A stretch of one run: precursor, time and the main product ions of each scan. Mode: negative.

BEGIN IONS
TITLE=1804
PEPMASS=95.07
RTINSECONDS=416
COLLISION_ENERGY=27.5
76.82 2
95.08 100
END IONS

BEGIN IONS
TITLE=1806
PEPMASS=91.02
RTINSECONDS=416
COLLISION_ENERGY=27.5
58.98 5
70.99 6
88.93 5
90.95 100
END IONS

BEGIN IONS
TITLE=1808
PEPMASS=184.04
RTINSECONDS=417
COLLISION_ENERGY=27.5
88.99 64
97.09 17
101.06 15
108.93 6
113.04 9
123.06 6
137.08 7
139.04 100
139.92 6
141.09 10
155.03 6
165.05 87
165.93 20
168.04 9
END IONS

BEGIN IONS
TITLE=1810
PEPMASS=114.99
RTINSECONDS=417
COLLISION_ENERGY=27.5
59.02 1
70.98 2
96.95 1
114.98 100
END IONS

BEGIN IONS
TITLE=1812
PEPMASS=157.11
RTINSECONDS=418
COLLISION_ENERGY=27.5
97.10 1
98.98 1
111.07 2
112.82 8
114.11 1
116.96 1
138.89 7
157.02 100
END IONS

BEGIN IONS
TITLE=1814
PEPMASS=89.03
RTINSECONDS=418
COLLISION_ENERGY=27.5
87.85 6
88.94 100
END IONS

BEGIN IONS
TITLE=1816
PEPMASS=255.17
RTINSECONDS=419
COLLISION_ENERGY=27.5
192.89 7
211.03 22
212.12 3
218.10 4
235.87 5
236.90 100
237.77 5
239.37 2
246.94 6
255.16 28
END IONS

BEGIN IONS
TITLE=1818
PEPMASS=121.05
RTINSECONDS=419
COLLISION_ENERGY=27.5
77.01 5
92.87 1
120.93 100
END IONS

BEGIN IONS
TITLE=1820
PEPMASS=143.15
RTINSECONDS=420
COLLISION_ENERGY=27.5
69.03 1
86.97 1
99.00 8
100.06 1
110.86 1
112.96 1
113.97 1
114.94 2
125.03 5
126.17 1
142.99 100
END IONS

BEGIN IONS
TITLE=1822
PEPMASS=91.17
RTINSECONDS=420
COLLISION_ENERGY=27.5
58.90 7
70.97 6
88.94 4
90.93 100
END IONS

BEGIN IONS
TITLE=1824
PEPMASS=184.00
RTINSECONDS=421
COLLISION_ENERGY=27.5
89.02 49
91.96 9
96.14 5
96.83 6
102.02 5
108.94 4
125.02 12
139.01 52
140.05 6
141.12 6
153.27 12
164.96 100
166.08 10
176.03 4
END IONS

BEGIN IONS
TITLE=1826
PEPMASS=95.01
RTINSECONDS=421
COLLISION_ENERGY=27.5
94.11 12
94.94 100
END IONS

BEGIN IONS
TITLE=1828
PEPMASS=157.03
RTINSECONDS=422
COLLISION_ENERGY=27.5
101.13 1
112.15 1
113.09 8
113.92 1
124.13 1
137.99 2
139.11 6
157.00 100
END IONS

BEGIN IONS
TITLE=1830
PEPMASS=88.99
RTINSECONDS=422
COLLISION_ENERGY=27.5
87.92 6
89.00 100
END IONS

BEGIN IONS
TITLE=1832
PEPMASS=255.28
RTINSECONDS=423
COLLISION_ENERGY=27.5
89.13 2
157.01 4
192.07 3
207.94 4
211.05 7
228.22 4
236.90 100
237.96 9
246.43 10
255.10 13
END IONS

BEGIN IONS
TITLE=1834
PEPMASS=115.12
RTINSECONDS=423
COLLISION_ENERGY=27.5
70.97 1
96.83 2
115.00 100
END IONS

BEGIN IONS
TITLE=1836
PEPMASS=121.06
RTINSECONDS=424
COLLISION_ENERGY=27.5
76.90 3
120.90 100
END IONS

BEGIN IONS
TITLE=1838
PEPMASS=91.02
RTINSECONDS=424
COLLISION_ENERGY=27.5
58.94 5
70.96 11
88.90 5
90.93 100
END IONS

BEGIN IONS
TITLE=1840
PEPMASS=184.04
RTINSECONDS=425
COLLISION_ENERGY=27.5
56.88 5
88.95 36
101.08 24
109.26 3
112.15 6
124.93 10
138.06 4
138.95 100
141.07 16
152.92 7
164.95 93
165.95 11
167.16 3
168.22 4
END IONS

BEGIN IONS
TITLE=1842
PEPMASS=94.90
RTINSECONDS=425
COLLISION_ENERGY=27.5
94.82 100
END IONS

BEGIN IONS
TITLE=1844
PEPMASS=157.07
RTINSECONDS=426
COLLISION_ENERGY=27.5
71.06 1
84.97 1
94.96 1
96.93 1
111.08 2
111.97 1
113.08 8
114.91 1
122.01 1
128.99 1
138.97 8
157.08 100
END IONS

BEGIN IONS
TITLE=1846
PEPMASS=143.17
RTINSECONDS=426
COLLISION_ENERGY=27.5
71.93 1
97.08 1
99.01 6
113.07 1
115.12 1
124.98 5
142.96 100
END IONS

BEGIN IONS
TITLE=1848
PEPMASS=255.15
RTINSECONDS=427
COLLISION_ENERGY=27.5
96.98 5
111.04 4
171.07 3
191.98 8
192.92 6
211.06 12
212.10 4
225.06 3
236.21 29
236.85 100
237.63 18
245.71 42
246.84 13
254.89 24
END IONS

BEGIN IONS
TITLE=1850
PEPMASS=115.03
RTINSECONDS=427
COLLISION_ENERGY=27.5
87.07 1
96.99 2
114.93 100
END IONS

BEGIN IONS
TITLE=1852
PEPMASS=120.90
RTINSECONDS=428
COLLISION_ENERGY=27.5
76.80 4
120.93 100
END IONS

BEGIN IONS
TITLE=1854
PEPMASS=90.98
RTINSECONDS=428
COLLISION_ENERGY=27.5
59.01 4
70.87 6
88.99 4
90.91 100
END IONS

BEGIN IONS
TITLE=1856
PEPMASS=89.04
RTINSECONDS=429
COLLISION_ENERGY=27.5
88.92 100
END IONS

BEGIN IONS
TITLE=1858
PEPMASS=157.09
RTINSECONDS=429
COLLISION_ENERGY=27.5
112.94 8
125.97 1
138.10 1
139.02 6
157.12 100
END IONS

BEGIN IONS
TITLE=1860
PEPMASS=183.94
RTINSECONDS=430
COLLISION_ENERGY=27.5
88.92 43
92.05 7
97.07 10
101.15 11
122.97 7
124.12 6
125.02 8
138.94 98
140.11 24
141.15 19
153.90 9
154.84 10
164.94 100
166.03 19
END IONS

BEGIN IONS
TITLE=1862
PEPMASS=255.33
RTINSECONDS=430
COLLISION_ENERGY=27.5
193.17 2
195.03 3
230.03 3
235.93 7
236.78 100
237.96 5
244.90 5
246.00 9
255.27 18
END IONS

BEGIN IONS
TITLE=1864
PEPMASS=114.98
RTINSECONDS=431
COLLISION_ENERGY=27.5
71.06 2
97.04 2
114.95 100
END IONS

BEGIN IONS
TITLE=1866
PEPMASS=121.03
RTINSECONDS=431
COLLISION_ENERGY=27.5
77.09 3
92.91 1
120.96 100
END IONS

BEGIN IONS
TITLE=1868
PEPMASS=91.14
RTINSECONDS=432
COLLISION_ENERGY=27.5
59.02 3
70.91 9
88.93 2
90.93 100
END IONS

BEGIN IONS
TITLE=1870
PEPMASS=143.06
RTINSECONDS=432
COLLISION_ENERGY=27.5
70.94 1
85.88 1
98.89 5
100.05 1
102.03 1
113.08 1
125.00 3
126.93 1
143.01 100
END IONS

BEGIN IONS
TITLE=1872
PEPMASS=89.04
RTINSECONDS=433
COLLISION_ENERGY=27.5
71.05 1
88.89 100
END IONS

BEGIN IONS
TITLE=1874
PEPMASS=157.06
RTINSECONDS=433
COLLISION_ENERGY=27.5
84.93 2
94.99 2
113.03 8
139.01 6
157.03 100
END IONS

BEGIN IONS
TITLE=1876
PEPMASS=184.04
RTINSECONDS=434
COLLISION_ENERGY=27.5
68.97 10
71.03 10
89.02 23
93.04 9
96.96 12
100.96 19
108.89 11
139.08 100
140.16 18
141.09 15
151.75 9
155.25 5
165.02 73
166.04 28
END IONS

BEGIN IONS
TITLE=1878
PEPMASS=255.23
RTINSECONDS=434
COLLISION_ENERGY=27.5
138.08 3
165.13 2
172.79 2
182.74 5
211.09 5
212.14 3
225.31 2
226.93 2
232.10 2
233.11 7
236.86 100
237.98 4
245.90 8
255.03 34
END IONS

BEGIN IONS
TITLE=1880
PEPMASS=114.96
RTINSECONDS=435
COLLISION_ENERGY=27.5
59.09 1
70.97 2
86.99 1
97.00 1
114.95 100
END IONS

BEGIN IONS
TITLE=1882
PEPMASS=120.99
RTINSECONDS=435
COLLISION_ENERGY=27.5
76.99 4
93.07 1
120.92 100
END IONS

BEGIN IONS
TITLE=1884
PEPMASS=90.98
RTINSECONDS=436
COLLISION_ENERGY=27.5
58.95 7
71.00 8
87.97 1
89.15 3
90.85 100
END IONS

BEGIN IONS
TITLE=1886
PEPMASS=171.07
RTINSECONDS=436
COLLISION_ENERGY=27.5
98.03 2
100.82 4
109.10 4
112.91 6
114.89 2
124.02 3
125.18 16
126.10 12
127.12 29
142.84 4
152.02 8
153.14 17
154.08 4
171.20 100
END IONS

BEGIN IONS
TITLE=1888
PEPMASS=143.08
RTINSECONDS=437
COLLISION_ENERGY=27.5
98.83 5
99.72 2
114.90 1
125.06 6
143.00 100
END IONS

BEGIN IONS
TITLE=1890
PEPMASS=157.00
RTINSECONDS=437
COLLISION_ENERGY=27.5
99.13 1
111.09 1
111.94 1
112.96 9
126.93 1
129.05 1
139.10 3
140.15 1
141.16 1
157.07 100
END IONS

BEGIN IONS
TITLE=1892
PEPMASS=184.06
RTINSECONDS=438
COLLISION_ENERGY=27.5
57.00 5
89.02 79
97.07 9
100.99 11
109.20 11
111.13 6
139.01 100
140.28 15
141.08 15
153.20 4
155.49 6
164.96 88
165.98 30
167.24 11
END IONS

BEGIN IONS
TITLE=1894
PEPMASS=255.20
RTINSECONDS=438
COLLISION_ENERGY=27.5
113.05 2
166.95 2
179.14 6
192.99 2
198.75 3
210.97 15
213.28 3
234.00 8
235.60 18
236.87 100
237.97 17
245.96 23
246.93 11
254.98 32
END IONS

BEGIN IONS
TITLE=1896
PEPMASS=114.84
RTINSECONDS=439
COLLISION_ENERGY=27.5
71.03 3
95.97 1
96.95 2
115.08 100
END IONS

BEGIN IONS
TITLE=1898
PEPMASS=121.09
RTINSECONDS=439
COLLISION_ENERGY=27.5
77.04 5
78.06 1
120.95 100
END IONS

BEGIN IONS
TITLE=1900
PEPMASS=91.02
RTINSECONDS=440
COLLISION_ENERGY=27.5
58.87 7
70.95 5
74.89 1
88.95 3
90.99 100
END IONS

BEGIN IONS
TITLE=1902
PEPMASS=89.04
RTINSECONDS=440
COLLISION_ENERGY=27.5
88.93 100
END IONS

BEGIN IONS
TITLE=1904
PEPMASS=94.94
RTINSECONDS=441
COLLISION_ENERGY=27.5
94.26 13
94.90 100
END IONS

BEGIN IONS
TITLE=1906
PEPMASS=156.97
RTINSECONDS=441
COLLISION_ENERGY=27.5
58.99 1
98.13 1
110.94 1
111.92 2
113.05 8
114.08 1
128.98 1
139.13 4
157.01 100
END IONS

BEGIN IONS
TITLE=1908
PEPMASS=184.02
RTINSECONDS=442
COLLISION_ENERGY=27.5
72.98 6
88.95 51
91.76 7
92.91 15
96.88 9
109.35 9
121.24 10
124.97 9
139.06 98
147.00 9
154.98 17
164.95 100
166.07 14
167.23 13
END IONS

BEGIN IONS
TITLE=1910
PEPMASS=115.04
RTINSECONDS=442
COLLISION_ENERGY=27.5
71.03 2
96.94 1
114.97 100
END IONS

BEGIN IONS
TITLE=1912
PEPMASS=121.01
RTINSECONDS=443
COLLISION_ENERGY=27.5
77.02 2
93.00 3
120.92 100
END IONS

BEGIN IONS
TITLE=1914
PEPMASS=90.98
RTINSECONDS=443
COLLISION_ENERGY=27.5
59.02 5
70.98 9
89.05 3
90.99 100
END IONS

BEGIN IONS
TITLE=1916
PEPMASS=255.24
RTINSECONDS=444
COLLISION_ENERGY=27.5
183.09 7
184.23 4
193.25 5
210.80 46
212.31 3
213.25 3
234.67 5
235.92 30
236.95 100
238.11 33
241.37 13
246.01 18
247.22 8
255.09 22
END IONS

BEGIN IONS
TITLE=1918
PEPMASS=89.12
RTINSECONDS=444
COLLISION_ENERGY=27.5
71.06 1
89.03 100
END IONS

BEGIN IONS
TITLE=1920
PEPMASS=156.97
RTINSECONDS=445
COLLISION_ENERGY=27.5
84.94 1
94.92 1
96.92 1
100.93 1
112.91 7
129.14 1
138.04 2
139.10 4
157.04 100
END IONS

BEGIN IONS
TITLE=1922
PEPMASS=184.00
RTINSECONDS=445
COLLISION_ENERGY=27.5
57.05 7
89.02 49
92.01 6
93.13 4
96.87 4
109.05 9
113.16 4
126.90 4
139.17 100
140.16 8
149.83 5
153.16 9
165.11 80
166.06 15
END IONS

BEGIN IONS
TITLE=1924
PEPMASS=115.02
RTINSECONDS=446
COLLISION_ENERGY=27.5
71.05 1
96.91 2
97.99 1
114.98 100
END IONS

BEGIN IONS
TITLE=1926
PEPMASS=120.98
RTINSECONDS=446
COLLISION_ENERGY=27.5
77.05 4
93.05 1
120.96 100
END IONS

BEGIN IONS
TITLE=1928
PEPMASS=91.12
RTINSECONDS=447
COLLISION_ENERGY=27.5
58.96 5
70.94 7
88.99 4
90.98 100
END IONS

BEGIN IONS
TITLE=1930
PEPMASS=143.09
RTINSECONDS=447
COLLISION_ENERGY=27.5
70.89 1
85.09 1
98.00 1
98.94 6
100.03 1
101.05 1
114.12 1
114.88 2
124.94 7
143.08 100
END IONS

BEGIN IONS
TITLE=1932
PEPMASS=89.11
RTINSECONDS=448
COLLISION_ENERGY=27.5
71.10 1
88.94 100
END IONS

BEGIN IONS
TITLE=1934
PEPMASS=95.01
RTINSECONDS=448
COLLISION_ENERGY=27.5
94.25 18
94.90 100
END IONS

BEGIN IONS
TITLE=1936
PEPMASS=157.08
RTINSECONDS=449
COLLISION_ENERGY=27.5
94.98 1
99.00 1
102.14 1
112.04 1
112.89 8
138.02 1
138.95 7
157.03 100
END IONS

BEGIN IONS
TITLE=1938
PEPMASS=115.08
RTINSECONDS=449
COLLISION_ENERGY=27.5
70.96 1
96.90 2
114.90 100
END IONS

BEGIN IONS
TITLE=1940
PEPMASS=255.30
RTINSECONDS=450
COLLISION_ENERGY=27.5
123.08 3
197.10 10
206.98 2
211.14 13
212.77 5
227.29 2
231.94 4
235.72 15
236.92 100
237.77 5
238.91 4
245.95 21
246.88 7
255.55 16
END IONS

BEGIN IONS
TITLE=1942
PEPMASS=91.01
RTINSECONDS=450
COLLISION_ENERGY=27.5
58.94 4
70.96 8
89.07 3
90.95 100
END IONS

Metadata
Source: Rattus norvegicus
MS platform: Thermo Q Exactive Orbitrap
Material: brain tissue
Method: negative mode, reversed phase C18-PFP
Sample: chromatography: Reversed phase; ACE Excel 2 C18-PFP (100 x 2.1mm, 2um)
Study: Cocaine administration and withdrawal
